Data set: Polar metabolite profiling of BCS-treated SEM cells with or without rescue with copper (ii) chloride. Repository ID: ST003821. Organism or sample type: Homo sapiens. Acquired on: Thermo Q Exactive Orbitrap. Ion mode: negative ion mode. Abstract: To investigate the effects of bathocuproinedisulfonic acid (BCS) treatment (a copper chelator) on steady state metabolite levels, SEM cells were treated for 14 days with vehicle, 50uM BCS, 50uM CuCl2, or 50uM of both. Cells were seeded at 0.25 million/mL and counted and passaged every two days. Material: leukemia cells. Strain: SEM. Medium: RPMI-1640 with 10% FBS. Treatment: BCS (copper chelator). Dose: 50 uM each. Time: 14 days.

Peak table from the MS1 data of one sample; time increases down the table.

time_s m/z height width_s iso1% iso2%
141 428.002 1.6e5 3 - -
141 327.073 1.5e5 6 - -
141 541.051 1.5e5 8 - -
141 531.975 1.5e5 4 - -
141 339.157 1.4e5 4 - -
141 153.056 1.3e5 15 - -
141 253.047 1.3e5 3 - -
141 212.002 1.3e5 39 - -
141 133.066 1.2e5 7 - -
141 514.673 1.1e5 5 - -
141 347.018 1.0e5 6 - -
141 438.973 1.0e5 4 - -
142 307.046 7.4e5 16 15 -
142 536.096 2.8e5 6 30 -
142 577.124 2.8e5 6 - -
142 429.022 1.9e5 6 - -
143 225.077 1.8e5 11 - -
143 172.098 1.5e5 6 - -
144 213.964 1.7e5 12 - -
144 184.992 1.4e5 12 - -
144 187.061 1.3e5 54 - -
146 93.034 8.2e5 19 - -
146 76.012 2.5e5 101 - -
146 146.025 1.5e5 60 - -
146 77.013 1.1e5 54 - -
146 795.564 1.0e5 27 - -
147 172.991 3.9e5 10 - -
147 217.977 2.8e5 10 - -
149 166.054 1.6e6 13 - -
149 118.904 5.1e5 13 - -
149 116.907 5.1e5 15 - -
149 137.024 2.6e5 25 - -
149 120.901 1.8e5 12 - -
149 162.894 1.3e5 12 - -
149 168.030 1.1e5 22 - -
150 136.017 4.5e5 13 - -
150 417.047 2.6e5 20 - -
150 152.044 1.5e5 16 - -
150 160.897 1.3e5 10 - -
152 381.981 6.1e5 14 - -
152 195.066 5.3e5 13 - -
152 161.025 1.6e5 14 - -
155 149.001 2.8e5 12 - -
155 169.098 2.2e5 89 - -
155 102.002 1.2e5 9 - -
156 239.020 5.5e5 11 12 -
156 237.041 3.8e5 12 12 -
156 169.014 1.8e5 27 - -
156 180.005 1.7e5 15 - -
156 93.019 1.7e5 58 - -
156 151.999 1.5e5 14 - -
156 282.008 1.1e5 17 - -
158 210.023 4.2e5 20 - -
158 165.056 3.4e5 14 - -
158 168.013 3.0e5 36 - -
158 74.991 2.8e5 103 - -
158 299.041 2.3e5 15 19 -
159 123.045 2.4e5 20 - -
159 181.051 1.8e5 14 - -
159 254.013 1.1e5 18 - -
161 225.041 5.6e5 15 - -
161 139.007 1.9e5 15 - -
161 93.001 1.7e5 84 - -
161 398.970 1.6e5 20 - -
161 221.946 1.4e5 9 - -
161 160.041 1.2e5 12 - -
161 153.019 1.0e5 30 - -
162 154.999 1.1e6 14 6 -
162 241.036 6.3e5 21 - -
162 116.928 1.1e5 55 - -
162 173.046 1.1e5 27 - -
164 83.014 1.3e6 11 - -
164 217.036 2.4e5 15 - -
164 261.041 2.3e5 12 - -
164 182.010 1.2e5 44 - -
165 305.031 1.8e6 16 16 -
165 194.046 2.9e5 20 - -
165 549.969 2.7e5 18 - -
165 147.020 2.4e5 70 - -
165 98.025 2.2e5 54 - -
165 126.905 1.8e5 18 - -
165 262.940 1.7e5 14 - -
165 170.009 1.3e5 12 - -
165 247.046 1.1e5 17 - -
165 220.936 1.1e5 20 - -
165 204.034 1.1e5 11 - -
167 166.054 1.7e6 24 - -
167 223.025 2.6e5 17 - -
167 109.029 2.3e5 12 - -
167 108.996 1.9e5 60 - -
167 389.986 1.6e5 18 - -
167 234.983 1.2e5 9 - -
167 435.033 1.2e5 20 15 -
168 335.041 3.9e5 18 23 -
168 549.950 3.7e5 26 - -
168 364.061 3.6e5 21 18 -
168 149.998 2.6e5 66 - -
168 297.061 2.2e5 25 19 -
168 413.942 1.7e5 18 - -
168 233.991 1.7e5 11 - -
168 284.024 1.6e5 18 - -
168 209.046 1.3e5 38 - -
169 306.968 1.2e5 20 - -
170 101.061 1.0e6 36 - -
170 429.022 1.8e5 17 - -
171 209.009 3.3e5 14 - -
171 259.044 3.1e5 19 - -
171 153.979 1.1e5 24 - -
171 197.046 1.1e5 24 - -
173 260.029 9.0e5 30 26 -
173 149.024 4.6e5 18 - -
173 197.009 2.5e5 32 - -
173 153.067 1.9e5 27 - -
173 339.037 1.8e5 11 - -
174 435.014 1.7e5 9 - -
174 263.056 1.1e5 11 - -
174 211.025 1.7e6 11 11 -
174 407.002 1.1e6 28 - -
174 102.002 6.2e5 9 - -
174 132.013 6.0e5 9 - -
174 178.051 4.9e5 12 - -
174 190.055 4.6e5 14 - -
174 577.124 3.2e5 28 - -
174 167.035 2.9e5 18 - -
174 123.056 2.8e5 24 - -
174 128.035 2.7e5 100 - -
174 137.036 2.7e5 24 - -
174 211.073 2.3e5 11 - -
174 109.041 2.1e5 15 - -
174 192.013 2.0e5 14 - -
174 352.991 1.3e5 23 - -
174 118.005 1.3e5 57 - -
174 181.062 1.3e5 14 - -
174 257.067 1.2e5 23 - -
174 207.030 1.1e5 23 - -
174 94.030 1.0e5 6 - -
174 154.087 1.0e5 30 - -
176 169.026 2.2e5 14 - -
176 255.051 2.1e5 23 - -
176 150.002 2.0e5 87 - -
176 409.151 1.2e5 9 22 -
176 185.009 1.1e5 14 - -
177 353.049 1.3e6 10 20 6
177 415.007 5.1e5 14 19 12
177 192.067 4.9e5 36 - -
177 133.087 2.2e5 24 - -
177 182.046 2.2e5 25 - -
177 199.983 2.1e5 24 - -
177 113.024 2.1e5 51 - -
177 313.057 2.1e5 36 - -
177 371.017 1.6e5 9 17 -
177 166.023 1.1e5 11 - -
179 366.970 3.3e5 31 - -
179 100.040 2.1e5 11 - -
179 113.036 1.7e5 9 - -
179 199.073 1.3e5 9 - -
180 172.958 3.4e5 54 - -
180 209.057 2.5e5 36 - -
180 116.035 1.1e5 11 - -
182 198.954 2.9e5 57 - -
182 127.040 1.8e5 70 - -
182 276.932 1.5e5 48 - -
182 103.040 1.3e5 61 - -
182 243.992 1.2e5 38 - -
182 167.017 1.0e5 40 - -
182 155.108 1.0e5 6 - -
183 541.050 2.5e5 29 26 -
183 150.990 1.5e5 45 - -
183 154.947 1.4e5 54 - -
183 394.976 1.2e5 14 - -
183 396.947 1.1e5 8 - -
184 490.881 9.7e5 40 20 25
185 222.982 8.9e5 49 - -
185 519.069 8.9e5 31 33 -
185 120.999 5.9e5 48 - -
185 446.971 4.3e5 15 21 -
185 197.021 4.0e5 16 - -
185 161.989 2.2e5 54 - -
185 536.095 2.0e5 30 - -
185 444.973 1.7e5 88 - -
185 442.932 1.4e5 23 12 -
185 355.067 1.2e5 13 - -
185 233.046 1.1e5 13 - -
185 184.992 1.0e5 32 - -
186 298.914 2.0e5 18 - -
186 408.005 1.9e5 13 - -
186 167.058 1.1e5 48 - -
188 258.921 3.5e5 52 - -
188 84.017 3.0e5 10 - -
188 163.062 2.3e5 95 - -
188 100.986 1.9e5 73 - -
188 578.127 1.2e5 27 - -
188 294.983 1.2e5 9 - -
188 257.925 1.1e5 39 - -
188 198.041 1.0e5 15 - -
189 211.061 4.9e5 13 - -
189 159.066 1.6e5 81 - -
189 211.134 1.1e5 24 - -
191 110.991 1.8e6 7 - -
191 397.947 4.7e5 18 - -
191 309.062 3.5e5 14 16 -
191 480.891 3.0e5 23 - -
191 111.005 2.8e5 12 - -
191 199.025 2.7e5 16 - -
191 370.974 1.5e5 18 42 -
191 139.040 1.3e5 45 - -
191 155.035 1.0e5 30 - -
192 287.041 3.7e5 15 - -
192 141.019 2.0e5 28 - -
192 170.046 1.7e5 13 - -
192 199.061 1.0e5 7 - -
193 348.978 1.5e5 19 51 -
194 144.030 1.2e5 12 - -
194 99.045 1.2e5 55 - -
195 458.962 1.1e5 18 - -
195 95.980 3.4e5 104 - -
195 742.956 1.9e5 19 - -
195 235.025 1.7e5 26 - -
195 426.698 1.5e5 6 - -
195 154.015 1.4e5 16 - -
195 183.030 1.3e5 21 - -
197 167.994 1.0e6 13 - -
197 166.999 4.2e5 19 - -
197 257.030 3.9e5 13 - -
197 383.967 2.9e5 22 - -
197 186.005 2.0e5 12 - -
197 131.035 1.7e5 36 - -
197 217.035 1.5e5 12 - -
197 126.020 1.3e5 19 - -
197 182.010 1.2e5 6 - -
197 200.174 1.2e5 55 - -
197 488.911 1.1e5 12 - -
197 124.040 1.1e5 16 - -
197 118.041 1.1e5 9 - -
197 343.068 1.0e5 34 - -
198 204.981 9.2e5 16 - -
198 200.002 2.9e5 49 - -
198 427.171 2.5e5 4 - -
198 117.056 2.2e5 30 - -
198 127.004 1.7e5 19 - -
198 176.039 1.7e5 7 - -
198 185.046 1.5e5 43 - -
198 123.045 1.4e5 6 - -
199 458.843 1.4e5 30 - -
200 170.010 2.0e5 13 - -
200 243.051 1.9e5 22 - -
200 449.922 1.7e5 17 - -
200 177.092 1.5e5 63 - -
200 92.025 1.5e5 31 - -
200 171.988 1.5e5 10 - -
200 239.140 1.2e5 9 - -
200 283.046 1.2e5 35 - -
200 393.988 1.1e5 18 - -
201 461.908 8.2e5 43 - -
201 453.991 6.0e5 16 20 15
201 319.970 1.5e6 16 17 9
201 161.009 4.6e5 12 - -
201 168.030 3.0e5 29 - -
201 209.009 2.4e5 13 - -
201 71.014 1.8e5 18 - -
201 170.028 1.7e5 43 - -
201 275.041 1.6e5 16 - -
201 125.996 1.4e5 6 - -
201 273.062 1.1e5 12 - -
201 153.959 1.0e5 6 - -
202 290.979 4.1e5 22 - -
202 89.024 1.1e6 25 - -
202 179.035 8.7e5 13 - -
202 117.019 7.8e5 15 - -
202 552.935 7.7e5 12 22 23
202 171.030 3.7e5 19 - -
202 112.987 3.5e5 6 - -
202 149.010 2.4e5 76 - -
202 181.051 2.4e5 6 - -
202 584.910 2.4e5 10 - -
202 464.893 2.0e5 16 - -
202 94.996 1.6e5 6 - -
202 200.966 1.4e5 6 - -
202 231.051 1.4e5 4 - -
204 462.901 4.0e5 31 - -
204 380.977 1.1e5 10 - -
204 383.945 1.0e5 9 - -
204 448.920 8.9e5 22 - -
204 135.030 3.4e5 13 - -
204 139.051 2.9e5 28 - -
204 94.990 1.2e5 7 - -
205 427.179 3.2e5 6 - -
205 251.020 5.9e5 11 - -
205 169.000 3.8e5 12 - -
205 427.163 2.9e5 7 - -
205 363.109 2.4e5 14 - -
205 154.015 2.4e5 10 - -
205 150.989 2.0e5 7 - -
205 307.046 1.9e5 8 - -
205 504.916 1.7e5 9 - -
205 292.973 1.3e5 7 - -
205 608.890 1.2e5 9 - -
205 375.939 1.2e5 14 - -
207 393.984 1.4e5 7 - -
207 876.870 8.4e5 18 - -
207 430.940 3.9e5 12 - -
207 888.857 3.2e5 12 - -
207 213.041 2.9e5 34 - -
207 887.861 2.8e5 9 - -
207 244.986 2.4e5 3 - -
207 262.018 2.3e5 20 - -
207 108.995 1.8e5 7 - -
207 207.030 1.8e5 7 - -
207 170.980 1.7e5 7 - -
207 450.915 1.6e5 13 - -
208 87.045 8.8e5 49 - -
208 426.710 5.8e5 7 - -
208 153.988 3.9e5 10 - -
208 143.958 2.3e5 7 - -
208 140.971 2.1e5 13 - -
208 120.009 1.9e5 6 - -
208 98.991 1.9e5 7 - -
208 166.040 1.8e5 6 - -
208 398.978 1.6e5 6 - -
208 262.962 1.6e5 7 - -
208 94.990 1.4e5 6 - -
210 392.986 8.0e5 44 - -
210 192.030 4.3e5 22 - -
210 877.873 4.2e5 13 74 -
210 136.994 3.4e5 30 - -
210 182.989 2.7e5 6 - -
210 137.036 2.2e5 10 - -
210 139.981 2.2e5 15 - -
211 855.891 1.7e6 22 83 30
211 151.040 9.5e5 16 - -
211 886.860 7.5e5 18 - -
211 120.999 4.9e5 15 - -
211 422.690 2.6e5 3 - -
211 404.930 2.0e5 19 - -
211 414.919 1.9e5 15 - -
211 253.035 1.8e5 6 - -
211 177.092 1.7e5 6 - -
213 152.971 1.6e6 41 - -
213 216.933 4.3e5 29 - -
213 109.041 4.0e5 12 - -
213 170.980 2.8e5 6 - -
213 165.056 2.8e5 12 - -
213 168.067 2.2e5 10 - -
213 153.039 2.0e5 9 - -
213 109.987 1.9e5 6 - -
214 426.890 1.5e6 23 21 -
214 427.015 6.6e5 25 - -
214 426.860 5.1e5 13 - -
214 427.879 3.3e5 15 - -
214 248.973 3.1e5 61 - -
214 295.964 1.8e5 17 - -
214 638.029 1.6e5 20 - -
214 427.170 7.6e5 13 - -
214 274.984 6.3e5 19 - -
214 123.056 2.9e5 9 - -
214 84.975 2.4e5 13 - -
214 431.258 2.3e5 6 - -
216 294.960 1.6e6 48 - -
216 151.963 9.9e5 37 - -
216 426.697 7.4e5 9 - -
216 106.736 6.1e5 28 - -
216 520.963 4.0e5 15 - -
216 121.041 3.5e5 15 - -
216 213.963 3.4e5 7 - -
216 126.990 2.8e5 10 - -
216 263.954 1.8e5 10 - -
217 278.983 1.9e5 4 - -
217 212.965 1.5e6 28 - -
217 139.989 1.4e6 6 - -
217 844.899 8.2e5 16 - -
217 101.024 6.7e5 13 - -
217 108.975 5.9e5 16 - -
217 139.963 5.6e5 22 - -
217 73.029 4.3e5 19 - -
217 184.979 3.5e5 6 - -
217 125.997 3.3e5 13 - -
217 184.894 2.6e5 15 - -
219 156.966 9.5e5 26 - -
219 190.970 9.4e5 16 - -
219 99.009 6.5e5 9 - -
219 221.009 6.4e5 11 - -
219 290.957 4.9e5 19 - -
219 172.954 4.5e5 12 - -
219 291.949 3.8e5 13 - -
219 322.981 2.7e5 6 - -
220 160.007 5.7e5 7 - -
220 187.948 3.9e5 16 - -
220 431.933 3.6e5 16 - -
220 257.867 3.4e5 4 - -
221 426.878 1.8e6 26 - -
221 364.991 3.3e5 9 - -
221 426.913 1.9e6 23 - -
221 167.988 6.7e5 12 - -
221 109.983 4.8e5 18 - -
221 341.957 2.7e5 16 - -
223 127.971 1.1e6 16 - -
223 229.954 9.2e5 25 - -
223 426.898 7.2e5 25 - -
223 87.996 5.7e5 7 - -
223 384.943 4.6e5 16 - -
